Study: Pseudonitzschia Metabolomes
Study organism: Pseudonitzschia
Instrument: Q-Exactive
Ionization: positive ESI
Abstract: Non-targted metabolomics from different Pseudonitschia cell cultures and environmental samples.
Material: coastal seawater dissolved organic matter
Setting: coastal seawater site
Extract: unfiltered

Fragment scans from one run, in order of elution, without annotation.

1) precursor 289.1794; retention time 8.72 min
# major [40-100%]
151.076	271.169	289.179
# moderate [10-40%]
85.029	88.076	109.065	125.060	133.101	145.101	165.091	171.117	173.096	177.091	187.148	191.107	213.128	229.122	229.157	231.139	243.251
# minor [0-10%]
159.117	185.133

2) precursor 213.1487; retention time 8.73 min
# major [40-100%]
127.076	195.138
# moderate [10-40%]
139.076	213.148
# minor [0-10%]
83.086	109.065	171.138	194.966

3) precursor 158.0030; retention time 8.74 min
# major [40-100%]
97.008	106.992	125.002
# minor [0-10%]
78.997

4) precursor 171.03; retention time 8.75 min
# major [40-100%]
97.008	120.024	130.008	148.019
# minor [0-10%]
78.997

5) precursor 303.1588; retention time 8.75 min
# major [40-100%]
245.117	303.159
# moderate [10-40%]
201.091	202.099	203.107	227.107	243.138	261.149
# minor [0-10%]
83.086	107.086	135.044	151.076	161.060	161.096	175.112	177.055	185.096	187.076	209.097	219.138	225.128

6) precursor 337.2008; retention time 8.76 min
# major [40-100%]
97.029	151.076	193.122	337.201
# moderate [10-40%]
85.065	105.070	107.086	109.065	109.101	111.081	119.086	121.101	123.080	129.055	135.081	137.060	169.123	173.133	235.133	245.154	247.133	305.175

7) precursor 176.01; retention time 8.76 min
# major [40-100%]
125.003
# moderate [10-40%]
97.008	106.992	148.019	158.003	166.029	176.014
# minor [0-10%]
78.997

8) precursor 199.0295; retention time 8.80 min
# major [40-100%]
106.992	125.003	158.003
# moderate [10-40%]
97.008	176.013
# minor [0-10%]
148.019

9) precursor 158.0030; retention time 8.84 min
# major [40-100%]
97.008	106.992	125.002
# minor [0-10%]
78.997

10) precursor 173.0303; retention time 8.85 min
# major [40-100%]
122.019	150.014
# moderate [10-40%]
99.003	132.004
# minor [0-10%]
173.030

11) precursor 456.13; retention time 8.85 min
# major [40-100%]
420.156	456.132
# moderate [10-40%]
384.179
# minor [0-10%]
107.086	161.096

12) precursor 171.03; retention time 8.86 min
# major [40-100%]
97.008	120.024	130.008	148.019
# minor [0-10%]
78.997

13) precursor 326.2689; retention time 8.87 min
# major [40-100%]
82.065	308.258
# moderate [10-40%]
80.050	94.065	110.060	112.076	181.159	290.248	302.946
# minor [0-10%]
81.070	83.086	93.070	95.085	97.101	119.086	278.248	320.958

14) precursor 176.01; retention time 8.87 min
# major [40-100%]
125.003
# moderate [10-40%]
97.008	106.992	148.019	158.003	166.029	176.014
# minor [0-10%]
78.997

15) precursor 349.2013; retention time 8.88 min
# major [40-100%]
139.076	219.102	257.154	285.184	331.190	349.200
# moderate [10-40%]
107.086	119.086	133.101	173.096	193.086	197.133	203.106	211.148	221.117	229.123	247.096	265.107	271.171	275.164	303.194	313.180

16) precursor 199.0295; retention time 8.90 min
# major [40-100%]
125.003	158.003
# moderate [10-40%]
97.008	106.992	176.014
# minor [0-10%]
148.019

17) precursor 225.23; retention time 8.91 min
# major [40-100%]
150.027	151.029
# moderate [10-40%]
149.024	179.060
# minor [0-10%]
177.055	178.058

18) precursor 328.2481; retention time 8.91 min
# major [40-100%]
158.118	176.128
# moderate [10-40%]
140.107	310.237	328.248
# minor [0-10%]
95.086	99.081	123.081	141.091

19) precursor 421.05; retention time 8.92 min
# major [40-100%]
149.024	177.055
# moderate [10-40%]
188.973	206.984	217.005	235.015	245.036	257.040	263.046	285.071	393.052
# minor [0-10%]
203.030	213.050	229.009	313.066

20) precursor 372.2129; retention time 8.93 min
# major [40-100%]
149.024	177.055	330.202
# moderate [10-40%]
257.004	312.191	313.066	372.212
# minor [0-10%]
222.998	257.038	285.071

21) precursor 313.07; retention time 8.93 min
# major [40-100%]
149.023	177.055
# moderate [10-40%]
187.035	257.004	257.040
# minor [0-10%]
105.034	203.030	213.014	213.050	229.009	313.066

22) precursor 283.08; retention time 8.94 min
# major [40-100%]
183.023	195.012	201.034	211.055	229.065	255.044
# moderate [10-40%]
105.034	149.024	186.007	211.022	223.044	229.031	239.050	257.060
# minor [0-10%]
130.010	173.039	177.055	185.039	209.029	214.039	239.086	251.075

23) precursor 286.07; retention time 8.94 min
# major [40-100%]
245.079
# moderate [10-40%]
105.034	106.037	149.024	150.027	178.058	203.030	204.033	214.054	229.009	230.012	258.043
# minor [0-10%]
186.022	213.050	232.064	257.040

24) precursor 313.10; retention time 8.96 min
# major [40-100%]
149.023	177.055
# moderate [10-40%]
257.004	257.040
# minor [0-10%]
105.034	187.035	203.030	213.050	229.009

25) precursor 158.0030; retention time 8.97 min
# major [40-100%]
97.008	106.992	125.002
# minor [0-10%]
78.997	148.018

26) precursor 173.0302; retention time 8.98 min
# major [40-100%]
122.019	150.014
# moderate [10-40%]
99.003	132.004
# minor [0-10%]
173.030

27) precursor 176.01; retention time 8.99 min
# major [40-100%]
125.003
# moderate [10-40%]
97.008	106.992	148.019	158.003	166.029	176.014
# minor [0-10%]
78.997	130.009

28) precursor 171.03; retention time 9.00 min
# major [40-100%]
97.008	120.024	130.008	148.019
# minor [0-10%]
78.997

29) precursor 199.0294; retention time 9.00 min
# major [40-100%]
106.992	125.002	158.003
# moderate [10-40%]
97.008	176.013
# minor [0-10%]
78.997	148.018

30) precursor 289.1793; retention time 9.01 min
# major [40-100%]
271.169	289.180
# moderate [10-40%]
109.065	149.060	151.075	191.107	224.927
# minor [0-10%]
81.070	95.086	109.101	121.101	145.102	149.024	149.096	151.029	173.097	183.117	187.112	189.128	229.159	233.010	243.175
